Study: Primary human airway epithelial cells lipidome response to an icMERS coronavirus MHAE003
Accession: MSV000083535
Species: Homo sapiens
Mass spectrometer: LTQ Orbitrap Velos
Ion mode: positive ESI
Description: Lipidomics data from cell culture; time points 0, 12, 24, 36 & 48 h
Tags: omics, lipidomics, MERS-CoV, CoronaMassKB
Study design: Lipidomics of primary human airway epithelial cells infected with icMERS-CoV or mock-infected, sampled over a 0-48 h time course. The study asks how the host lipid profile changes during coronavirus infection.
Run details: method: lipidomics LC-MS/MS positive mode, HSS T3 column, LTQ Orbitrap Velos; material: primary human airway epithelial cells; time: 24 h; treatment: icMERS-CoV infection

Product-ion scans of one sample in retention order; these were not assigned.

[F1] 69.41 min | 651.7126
moz = [295.299,323.330,296.302,324.334,633.672,267.268,352.365,268.271,351.362,300.326,357.393,95.086,301.328,109.101,328.357,356.388,329.359,123.116]
relInt = [1000,883,850,822,502,94,81,75,62,53,48,41,38,38,36,36,36,22]

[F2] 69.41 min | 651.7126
moz = [633.884,632.887,634.934,595.567,623.932,591.818,605.112,385.653]
relInt = [1000,178,99,55,43,37,24,21]

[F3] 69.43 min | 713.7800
moz = [582.645,581.642,132.138,580.639,133.142]
relInt = [1000,516,203,85,68]

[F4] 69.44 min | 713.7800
moz = [581.902,582.876,580.923,583.590,696.024]
relInt = [1000,739,184,50,39]

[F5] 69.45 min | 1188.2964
moz = [608.868,609.849,580.829,581.829,607.904,582.803,610.529,607.073,1171.447]
relInt = [1000,932,673,669,77,76,51,36,21]

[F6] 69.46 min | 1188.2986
moz = [608.842,580.822,607.863,581.802,606.863,582.801,609.789,636.937]
relInt = [1000,730,143,120,65,52,30,23]

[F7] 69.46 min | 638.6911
moz = [95.086,357.387,123.117,109.101,353.397,97.102,301.333,378.446,135.116,293.865,141.874,356.394,477.244,155.948,377.036,544.033,483.069,95.109]
relInt = [1000,854,832,811,724,640,544,492,479,453,449,439,439,426,416,412,377,360]

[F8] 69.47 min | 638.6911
moz = [621.929,622.854,575.824,583.574,604.846,621.241,581.963,541.872,611.770,593.776,411.673,367.416,579.648,557.776,589.973,527.613,631.676,443.667,327.362,542.691,577.155,565.684,485.655,623.800,592.090]
relInt = [1000,576,352,246,165,160,119,84,78,70,67,67,66,57,57,55,52,46,45,44,43,43,38,37,37]

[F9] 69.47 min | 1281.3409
moz = [1263.315,694.846,678.911,668.768,670.793,676.814,677.991,719.997,943.311,1237.427,696.862,1221.243,1224.841,1264.221,579.573,652.774,723.035,680.996,604.964,720.821,1257.305,697.992,1035.324,698.870,717.925,1249.388,995.502,704.880]
relInt = [1000,760,448,415,363,314,310,297,273,272,268,256,254,241,240,231,227,209,202,197,195,190,182,174,172,164,155,149]

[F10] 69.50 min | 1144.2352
moz = [580.864,564.866,1126.431,583.524,891.830,541.665,805.842,1084.456,592.885,1108.234,1028.493,627.932,1068.359,552.799,982.281,581.888,1012.255,587.758,1044.322,513.539,880.262,928.484,1056.717,833.154,774.224,540.770,555.597,920.142]
relInt = [1000,837,417,235,208,196,195,182,174,167,163,145,144,125,123,118,116,111,105,103,101,101,99,99,96,89,88,87]

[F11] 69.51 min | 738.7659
moz = [720.944,607.897,703.997,674.038,722.018,580.881,680.809,686.012,597.775,656.088,682.810,631.727,667.955,695.750,654.953,675.925,703.105,683.718,687.950,640.977,695.123,693.000,633.910,672.777,650.922,666.834,693.775,690.027]
relInt = [1000,605,217,209,200,178,150,144,121,114,110,107,90,85,80,66,63,62,60,58,56,56,53,50,48,46,44,42]

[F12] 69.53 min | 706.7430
moz = [671.940,688.967,689.933,653.900,184.095,671.193,687.954,622.887,672.909,243.286,660.914,675.045,648.965,632.986,646.946]
relInt = [1000,381,345,116,93,82,81,70,36,33,33,29,29,27,22]

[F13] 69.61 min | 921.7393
moz = [905.051,580.876,904.170,600.753,599.831,602.796,601.745,576.711,862.015,863.004,903.225,552.822,626.788,575.753,887.039,624.788,623.782,622.875,650.839,598.839,625.772,649.786,597.758,621.911,628.688,652.811,866.034,865.045]
relInt = [1000,554,448,410,386,236,199,197,180,172,162,156,155,149,147,138,109,106,105,103,88,73,60,57,56,54,50,50]

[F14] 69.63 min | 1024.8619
moz = [561.713,464.508,686.832,714.769,784.858,1007.295,543.732,1006.446,606.822,589.760,463.848,465.392,562.686,436.470]
relInt = [1000,641,374,188,167,150,69,39,38,31,27,25,24,22]

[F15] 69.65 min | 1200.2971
moz = [620.898,580.889,613.728,596.737,641.872,639.795,1182.536,597.878,612.724,619.926,585.750,621.540,1142.420,587.866,594.536,614.716,625.957,611.783,1052.403,1038.479,1140.395,677.953,1024.813,615.782,933.926,1068.484,649.024,640.751]
relInt = [1000,480,258,129,121,114,103,88,52,52,51,51,45,43,39,37,34,32,29,29,28,27,27,27,27,26,26,26]

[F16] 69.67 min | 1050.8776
moz = [587.782,464.533,712.811,740.791,784.939,1033.206,569.808,587.068,632.875,686.871]
relInt = [1000,586,304,163,143,127,57,53,24,21]

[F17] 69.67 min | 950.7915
moz = [580.638,581.641,184.073,370.403,371.408]
relInt = [1000,439,135,96,21]

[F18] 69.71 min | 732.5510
moz = [184.123,713.926,714.930,675.864,695.933,715.885,591.720,697.023,676.830,673.884,671.863,687.974,674.872,672.899]
relInt = [1000,381,330,81,79,57,52,47,38,32,26,24,23,23]

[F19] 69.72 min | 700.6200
moz = [582.906,683.872,583.905,581.932,682.984,681.998,642.912,390.468,580.911,584.678]
relInt = [1000,539,427,314,211,97,49,43,42,22]

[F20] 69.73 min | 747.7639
moz = [184.073,185.077,125.000,109.101,95.086,123.116,97.101,729.771]
relInt = [1000,133,57,46,38,24,23,22]

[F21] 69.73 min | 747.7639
moz = [729.987,606.761,184.204,730.940,711.989,729.121,715.893,690.000,688.762,687.904,553.893,691.870,720.038,705.936,703.191,551.823,564.850,673.969,185.150,649.899,634.989,717.829,477.665,704.115,577.841]
relInt = [1000,334,159,156,134,84,57,50,48,44,40,35,33,31,31,29,27,27,26,25,24,24,23,22,21]

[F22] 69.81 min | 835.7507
moz = [723.583,779.645,667.520,527.364,485.317,541.379,184.073,499.333,583.427,513.346,555.395,816.883,569.410,471.296,578.624,817.898,597.446,562.624,652.595,550.590,95.086,611.454,443.270,109.101,639.494,625.469,563.634,497.434]
relInt = [1000,775,128,96,83,82,79,79,74,73,67,58,58,50,49,46,44,41,40,39,38,37,32,30,29,29,27,26]

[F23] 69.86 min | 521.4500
moz = [503.692,135.149,183.232,502.668,137.169,465.651,247.309,209.222,163.179,238.152,485.724]
relInt = [1000,763,659,560,526,347,343,247,243,200,196]

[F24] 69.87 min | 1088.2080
moz = [1070.360,1030.176,1071.259,527.589,526.672,1011.757,501.669,1028.165,1079.903,847.026,1014.594,485.032,930.219,1000.010,766.923,589.989,954.321,833.829,325.282,864.106,887.975,1056.337,794.218,863.141,528.730,1052.271,603.980,582.970]
relInt = [1000,395,309,256,200,195,166,156,116,110,109,107,103,102,98,89,88,87,80,77,77,76,76,75,74,73,70,69]

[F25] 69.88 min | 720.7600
moz = [184.073,720.768,702.747,97.101,365.377,111.116,123.115,109.101,692.752,300.326,95.086]
relInt = [1000,580,100,41,35,25,24,24,21,21,20]

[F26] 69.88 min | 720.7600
moz = [703.969,703.112,685.987,702.080,184.128,579.800,675.059,283.314,227.174,493.747,535.738,521.791,451.703,665.000,436.768,662.932,668.048,663.966,701.461,479.734,688.883,465.738,704.801,692.081,633.747,606.786,685.080,577.940]
relInt = [1000,776,288,184,100,69,54,45,40,39,39,38,38,37,34,32,31,31,30,29,29,28,28,28,27,27,26,26]

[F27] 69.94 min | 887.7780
moz = [184.073,869.905,827.811,631.527,633.542,95.085,673.093,678.422,123.115,625.572,390.682,345.285,814.066,481.751,864.170,540.148,355.672,831.767,429.876,177.062,300.151,784.049,110.106,160.935]
relInt = [1000,136,123,91,71,68,67,63,61,61,60,57,56,55,55,55,55,54,54,54,52,52,51,47]

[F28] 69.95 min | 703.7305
moz = [685.884,364.399,184.110,667.915,365.355,686.934,684.878,647.803,645.957,661.929,643.925,339.393,671.916,646.952,653.986,629.922,627.902]
relInt = [1000,214,209,170,149,127,122,90,86,61,46,46,43,36,31,25,23]

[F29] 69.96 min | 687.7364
moz = [669.974,668.980,629.939,631.846,645.956,561.790,651.952,603.937,519.813,670.954,477.710,627.974,393.650,505.791,431.351,585.948,432.319,379.671,613.793,641.927,533.769,547.734,617.997,449.492,655.908,207.266,571.913,515.687]
relInt = [1000,160,111,96,89,86,85,78,62,61,58,43,41,38,36,35,33,31,31,29,28,28,28,27,27,27,26,25]

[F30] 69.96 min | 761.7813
moz = [184.073,185.077,125.000]
relInt = [1000,123,23]

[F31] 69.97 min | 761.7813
moz = [743.990,184.138,705.907,704.920,744.913,743.052,185.128,620.694,726.032,727.122,700.979,701.966,703.967,702.973,734.050,730.110,728.066,708.135,505.578,717.019,649.206,477.681,687.933,720.003,730.977,686.047,700.032,732.006]
relInt = [1000,996,409,201,198,181,156,132,106,84,79,67,67,64,56,49,43,42,37,36,35,34,33,32,32,26,26,25]

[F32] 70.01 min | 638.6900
moz = [157.101,329.359,328.355,620.702,357.391,300.326,356.388,325.364,324.361,330.362,619.686,358.396,184.073,338.377,158.104,326.366,381.427,301.330,282.315,628.579,153.067,106.916,298.972,96.039,282.815,254.291,139.131,129.912]
relInt = [1000,677,567,553,538,516,505,432,401,372,322,309,301,245,243,202,199,198,194,156,156,153,151,149,144,135,122,114]

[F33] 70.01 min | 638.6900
moz = [620.900,619.956,621.955,582.699,336.657,606.921,577.873,358.679,484.748,578.778,550.871,592.793,325.723,353.797]
relInt = [1000,457,263,262,117,93,77,73,72,70,66,60,53,53]

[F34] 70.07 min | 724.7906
moz = [706.991,607.836,606.848,669.740,689.940,707.884,689.085,706.119,671.959,681.701,666.972,668.809,592.927]
relInt = [1000,326,284,242,229,133,133,103,31,25,21,21,20]

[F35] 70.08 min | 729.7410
moz = [711.989,711.087,693.955,390.476,561.759,519.794,645.886,463.667,505.782,547.840,477.650,533.835,391.447,673.891,672.013,631.918,603.908,575.809,449.656,435.679,617.854,421.662,589.816,659.891,669.960,627.973,712.985,683.975]
relInt = [1000,129,101,99,96,92,84,82,82,82,81,79,75,74,74,74,73,69,68,64,63,63,61,50,45,34,32,30]

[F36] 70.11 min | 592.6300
moz = [382.550,354.482,574.827,326.437,298.424,270.367,338.529]
relInt = [1000,910,756,619,601,568,451]

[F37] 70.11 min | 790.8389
moz = [184.073,790.842,185.077,605.549,186.077,772.825,492.551,97.101,734.674,123.116]
relInt = [1000,407,108,64,49,46,43,25,21,20]

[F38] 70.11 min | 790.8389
moz = [605.740,773.002,773.966,772.131,734.995,184.144,492.673,732.934,755.151,733.945,756.047,730.940,554.856,649.733,745.978,745.088,756.947,731.856,759.112]
relInt = [1000,573,183,156,79,71,56,42,38,37,35,34,30,28,26,26,24,23,20]

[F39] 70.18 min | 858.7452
moz = [589.747,841.998,563.686,549.675,535.663,603.740,841.094,559.685,573.691,561.673,587.718,824.012,840.031,575.704,601.723,585.707,599.697,602.760,577.743,802.003,589.102,547.740,574.681,803.024,615.646,604.734,537.751,800.962]
relInt = [1000,680,503,497,325,291,281,273,237,201,177,144,135,122,113,102,84,69,61,61,44,44,41,41,39,38,35,31]

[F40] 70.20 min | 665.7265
moz = [609.660,647.957,648.982,647.076,608.685,630.923,353.725,227.239]
relInt = [1000,904,620,380,206,198,108,98]

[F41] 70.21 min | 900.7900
moz = [884.052,883.118,602.755,601.741,603.750,600.767,882.199,599.723,866.046,575.744,576.823,629.786,628.797,577.777,604.762,865.106,844.095,845.034,574.820,646.954]
relInt = [1000,470,352,352,301,244,96,95,69,49,48,46,43,41,33,32,28,26,24,24]

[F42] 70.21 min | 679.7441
moz = [661.929,661.009,662.926,259.315,623.807,590.976,594.970,591.996,595.963,644.961,537.844]
relInt = [1000,655,585,287,143,115,112,108,86,80,66]

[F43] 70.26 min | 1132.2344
moz = [580.639,552.607,296.331,324.362,534.597,562.629,268.300,352.393,300.326]
relInt = [1000,993,241,63,55,52,36,32,22]

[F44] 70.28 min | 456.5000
moz = [301.329,302.332,300.325,340.384,339.383,410.465,368.414,312.354,167.088,452.713,284.178,183.160,118.936,158.979,171.843,208.989,262.782,267.302,95.066,386.838]
relInt = [1000,909,225,177,97,72,68,41,37,34,33,32,31,30,29,29,29,28,28,26]

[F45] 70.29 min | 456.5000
moz = [303.367,410.670,367.653,410.022,400.707,395.391,412.893,397.467,409.208,414.466,420.440,313.692,186.880,325.817,246.733,399.149,358.789,375.796,98.927,398.401]
relInt = [1000,894,881,572,301,263,151,145,138,129,129,96,95,77,65,45,45,43,43,41]

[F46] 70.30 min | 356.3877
moz = [311.218,340.267,324.677,328.759,270.731,141.838,348.257,283.192,250.156,207.104,341.166,218.214,177.090,227.267,116.024,261.973,156.967]
relInt = [1000,933,680,648,580,478,323,322,317,266,260,257,232,217,170,169,154]

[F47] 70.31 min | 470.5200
moz = [357.392,339.381,358.395,341.397,340.385,356.388,338.378,342.400,100.112]
relInt = [1000,769,528,440,377,293,242,185,21]

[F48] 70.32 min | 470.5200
moz = [357.539,339.542,340.535,341.551,356.543,338.524,358.508,342.548,425.635,426.656]
relInt = [1000,931,646,415,346,260,244,73,71,27]

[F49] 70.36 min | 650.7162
moz = [633.885,632.948,631.826,301.375,620.987,590.876,594.662,139.114]
relInt = [1000,494,55,36,34,29,24,24]

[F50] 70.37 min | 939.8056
moz = [922.178,921.141,850.101,923.122,849.018,882.203,881.215,880.046,904.212,884.037,894.027,896.172,633.839,828.049,827.033,908.112,905.147,895.148,866.198,687.575,852.884,892.820,478.257,798.948,906.401,882.899,615.908,903.231]
relInt = [1000,393,173,123,116,102,89,77,76,74,61,60,59,57,49,48,45,40,39,38,36,35,33,32,32,30,29,27]

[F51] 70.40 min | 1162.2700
moz = [581.641,580.638,582.644]
relInt = [1000,531,500]
